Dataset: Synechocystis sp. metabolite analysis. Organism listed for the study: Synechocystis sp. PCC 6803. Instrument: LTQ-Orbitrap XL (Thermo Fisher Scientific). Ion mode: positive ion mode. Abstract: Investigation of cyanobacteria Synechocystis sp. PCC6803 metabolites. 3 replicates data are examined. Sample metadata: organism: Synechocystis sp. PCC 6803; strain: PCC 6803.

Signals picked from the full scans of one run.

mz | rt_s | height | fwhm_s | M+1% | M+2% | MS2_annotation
171.1492 | 1767 | 7.9e5 | 119 | - | - |
209.9460 | 1780 | 4.3e5 | 159 | - | - |
182.9851 | 1783 | 7.4e6 | 12 | - | - |
182.9851 | 1792 | 7.8e6 | 19 | - | - |
546.1677 | 1814 | 1.1e6 | 48 | 52 | - |
154.9902 | 1823 | 7.1e5 | 68 | - | - |
573.1272 | 1826 | 5.2e5 | 53 | 50 | - |
419.4412 | 1826 | 5.1e5 | 110 | - | - |
578.3110 | 1831 | 8.1e5 | 77 | 64 | - |
419.1906 | 1831 | 7.3e5 | 107 | 47 | - |
558.5852 | 1834 | 2.0e6 | 77 | 87 | - |
151.0352 | 1834 | 1.3e6 | 8 | - | - |
154.9902 | 1834 | 1.1e6 | 19 | 3 | 6 |
304.8915 | 1834 | 4.5e5 | 36 | - | - |
172.9563 | 1834 | 3.0e5 | 128 | - | - |
182.9851 | 1837 | 3.0e7 | 27 | 0 | 5 |
287.8887 | 1837 | 4.8e6 | 19 | 5 | 2 |
328.9153 | 1837 | 2.1e6 | 19 | 6 | 4 |
200.9957 | 1837 | 1.9e6 | 31 | 5 | - |
180.9898 | 1837 | 1.9e6 | 27 | 5 | 21 |
183.9883 | 1837 | 1.7e6 | 25 | 2 | 3 |
159.9691 | 1837 | 7.4e5 | 28 | - | - |
183.9858 | 1837 | 7.0e5 | 27 | 6 | 8 |
285.8934 | 1837 | 5.7e5 | 19 | 4 | 7 |
186.9809 | 1837 | 5.5e5 | 16 | - | - |
151.0352 | 1842 | 9.7e6 | 11 | - | - |
153.0328 | 1842 | 1.4e6 | 11 | - | - |
169.0458 | 1842 | 1.2e6 | 11 | - | - |
255.9389 | 1847 | 2.0e6 | 19 | 13 | 13 |
296.9654 | 1847 | 9.7e5 | 19 | 11 | 13 |
272.9416 | 1853 | 3.0e5 | 50 | 15 | 9 |
239.0163 | 1856 | 4.1e5 | 41 | - | - |
170.0466 | 1856 | 3.7e5 | 44 | 9 | - |
151.0352 | 1858 | 1.7e7 | 22 | 0 | 14 |
169.0458 | 1858 | 2.8e6 | 19 | 4 | 1 |
152.0361 | 1858 | 2.3e6 | 41 | 7 | 5 |
265.0155 | 1858 | 1.6e6 | 35 | 25 | 28 |
152.0382 | 1858 | 9.4e5 | 41 | 18 | 13 |
223.9890 | 1861 | 9.7e5 | 38 | 23 | 30 |
547.9352 | 1864 | 1.9e6 | 68 | 27 | - |
241.9995 | 1864 | 3.1e5 | 41 | - | - |
411.4537 | 1866 | 9.8e5 | 72 | - | - |
562.3360 | 1866 | 9.0e5 | 68 | 78 | - |
171.0434 | 1866 | 4.1e5 | 44 | - | - |
411.2031 | 1869 | 8.7e5 | 72 | 10 | - |
548.2693 | 1872 | 2.0e6 | 65 | 68 | - |
151.0352 | 1877 | 1.4e7 | 33 | 0 | - |
411.7039 | 1886 | 5.6e5 | 67 | - | - |
151.0353 | 1910 | 5.3e6 | 26 | - | - |
195.0876 | 1923 | 3.2e5 | 677 | - | - |
541.2806 | 1933 | 3.2e5 | 102 | - | - |
821.4056 | 1949 | 5.5e5 | 81 | 84 | - |
181.9882 | 1972 | 1.4e6 | 26 | 5 | - |
558.2530 | 1975 | 3.5e5 | 22 | 115 | - |
419.1914 | 1975 | 2.7e5 | 29 | - | - |
167.0126 | 1978 | 8.2e5 | 13 | - | - |
167.0127 | 1990 | 1.4e7 | 21 | 6 | 1 |
198.4788 | 1990 | 2.8e5 | 34 | - | - |
255.9441 | 1993 | 1.7e6 | 37 | 4 | 1 |
171.9917 | 1993 | 1.1e6 | 40 | 3 | - |
213.0182 | 1993 | 6.1e5 | 43 | 8 | - |
214.9175 | 1993 | 3.4e5 | 34 | - | - |
190.9651 | 1993 | 3.3e5 | 23 | - | - |
171.0057 | 1993 | 3.2e5 | 40 | - | - |
167.0127 | 1996 | 1.5e7 | 44 | 6 | 1 |
415.1975 | 1996 | 2.2e6 | 65 | 45 | - |
155.5048 | 1996 | 4.6e5 | 37 | 10 | - |
553.2610 | 1999 | 2.8e6 | 62 | 85 | - |
415.4482 | 1999 | 1.9e6 | 65 | - | - |
570.3248 | 1999 | 1.3e6 | 62 | 63 | - |
185.0233 | 2007 | 1.4e6 | 32 | 3 | - |
193.9737 | 2013 | 3.4e5 | 35 | - | - |
152.9471 | 2013 | 2.7e5 | 38 | - | - |
167.0128 | 2031 | 6.3e6 | 15 | - | - |
158.9613 | 2090 | 1.2e6 | 86 | 3 | - |
171.1492 | 2096 | 8.9e5 | 332 | - | - |
182.9851 | 2096 | 8.0e5 | 72 | 4 | - |
376.0379 | 2105 | 1.2e7 | 36 | 17 | 97 |
235.1804 | 2105 | 1.1e7 | 294 | 14 | 1 | C14H23N2O+
350.1168 | 2105 | 4.3e6 | 93 | 17 | 4 |
380.0320 | 2105 | 3.5e6 | 36 | 16 | 11 |
553.2610 | 2105 | 2.2e6 | 41 | 88 | - |
411.2031 | 2105 | 6.4e5 | 17 | 49 | - |
570.8265 | 2105 | 5.7e5 | 12 | 7 | - |
562.3360 | 2105 | 5.7e5 | 12 | 77 | - |
586.9692 | 2105 | 3.5e5 | 36 | - | - |
547.9352 | 2107 | 9.7e5 | 39 | 113 | - |
1080.2177 | 2107 | 6.7e5 | 41 | 190 | - |
411.4537 | 2107 | 5.5e5 | 26 | - | - |
1114.5519 | 2107 | 4.8e5 | 44 | 77 | - |
1101.6961 | 2131 | 1.1e7 | 9 | 70 | 25 |
540.9464 | 2131 | 3.7e6 | 162 | - | - |
1709.9698 | 2131 | 1.3e6 | 9 | 103 | 65 |
551.3514 | 2131 | 1.1e6 | 9 | 62 | - |
1115.0535 | 2131 | 6.0e5 | 95 | - | - |
843.4539 | 2131 | 3.0e5 | 37 | 39 | - |
541.2802 | 2170 | 1.8e6 | 162 | - | - |
540.6122 | 2177 | 4.0e6 | 162 | 14 | - |
534.9366 | 2188 | 4.9e5 | 227 | - | - |
535.2709 | 2250 | 4.1e5 | 195 | - | - |
1101.6962 | 2485 | 4.8e6 | 9 | 67 | 25 |
